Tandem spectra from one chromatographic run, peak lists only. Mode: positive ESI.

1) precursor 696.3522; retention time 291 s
STRONG (10-100%)	694.852 694.336 693.956 693.481 693.368 688.792 681.307 669.213 668.832 608.246 561.384 537.199 510.862 482.286 471.154 378.337 362.192 360.212 305.160 285.116 243.142 243.121 235.102 209.137 171.136 163.150 161.015 95.065

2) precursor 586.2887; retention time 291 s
STRONG (10-100%)	584.338 584.301 583.844 583.329 583.290 576.845 575.336 571.919 567.279 566.881 544.924 520.333 513.560 493.927 476.256 473.256 467.860 443.291 423.229 395.219 392.179 386.998 316.282 249.111 235.127 171.104 155.108 97.032

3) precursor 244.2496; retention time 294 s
STRONG (10-100%)	242.296 227.143 206.003 201.979 188.010 184.980 182.052 181.074 180.926 173.117 169.061 167.147 144.994 90.905

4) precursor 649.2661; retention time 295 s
STRONG (10-100%)	647.384 644.837 623.982 595.397 587.364 578.323 560.210 546.760 504.947 485.253 469.260 450.071 445.216 429.078 376.200 375.182 341.981 234.063 218.113 217.108 199.152 190.929 181.090 171.142 156.077 155.072 137.059 112.052

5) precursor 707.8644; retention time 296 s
STRONG (10-100%)	705.395 704.908 704.874 704.401 704.363 703.875 703.403 687.377 675.937 674.379 652.889 651.326 619.130 596.346 583.301 579.271 573.357 555.965 533.386 506.885 491.246 481.303 411.157 397.208 394.140 287.149 227.939 208.105

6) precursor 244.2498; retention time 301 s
STRONG (10-100%)	242.194 227.254 226.912 226.250 209.137 203.032 200.108 191.034 183.966 183.063 167.108 162.117 153.867 142.014 137.066 107.076

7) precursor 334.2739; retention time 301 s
STRONG (10-100%)	332.311 321.898 318.221 317.288 316.300 315.879 298.267 273.184 273.020 271.050 270.281 260.113 251.240 245.310 244.998 242.975 240.996 233.220 206.089 205.161 179.023 163.076 151.134 151.078 131.001

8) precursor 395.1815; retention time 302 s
STRONG (10-100%)	393.382 393.228 393.196 379.212 376.231 375.185 359.247 358.045 355.954 349.213 348.151 341.106 335.178 319.219 309.170 309.013 302.915 286.317 281.091 277.185 275.931 272.103 239.095 223.062 175.049 172.003 170.997
WEAK (0-10%)	163.921

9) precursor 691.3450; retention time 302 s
STRONG (10-100%)	689.246 671.464 615.773 555.759 547.268 526.698 504.254 501.964 499.092 485.248 471.297 436.056 429.206 419.214 403.243 375.386 366.163 348.994 303.130 301.199 237.961 237.096 183.120 177.053 153.090 149.098 142.812 117.037

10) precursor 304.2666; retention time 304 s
STRONG (10-100%)	302.150 286.284 269.268 268.263 257.325 257.264 256.289 253.239 247.137 244.995 243.186 239.883 233.102 189.138 135.006 95.932

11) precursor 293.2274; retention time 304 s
STRONG (10-100%)	291.121 277.168 277.139 275.257 273.220 259.250 234.230 232.000 221.202 163.071 162.135 160.136 158.129 151.110 147.949 142.124 127.035 119.089 98.098
WEAK (0-10%)	291.071 276.890 165.113 165.095 161.138

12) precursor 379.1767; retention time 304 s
STRONG (10-100%)	377.262 377.223 377.123 363.218 361.275 361.242 361.199 341.272 337.170 336.141 333.664 333.308 323.171 322.141 319.173 304.136 297.183 286.037 263.235 263.154 256.942 237.151 233.065 221.149 201.174 171.137 154.094 107.974

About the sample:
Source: Homo sapiens
Acquired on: maXis
Sample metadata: material: skin swab; clinical group: healthy; extract: ethanol-water (1:1); method: electrospray ionization (positive), C18 reverse phase, maXis Impact
Data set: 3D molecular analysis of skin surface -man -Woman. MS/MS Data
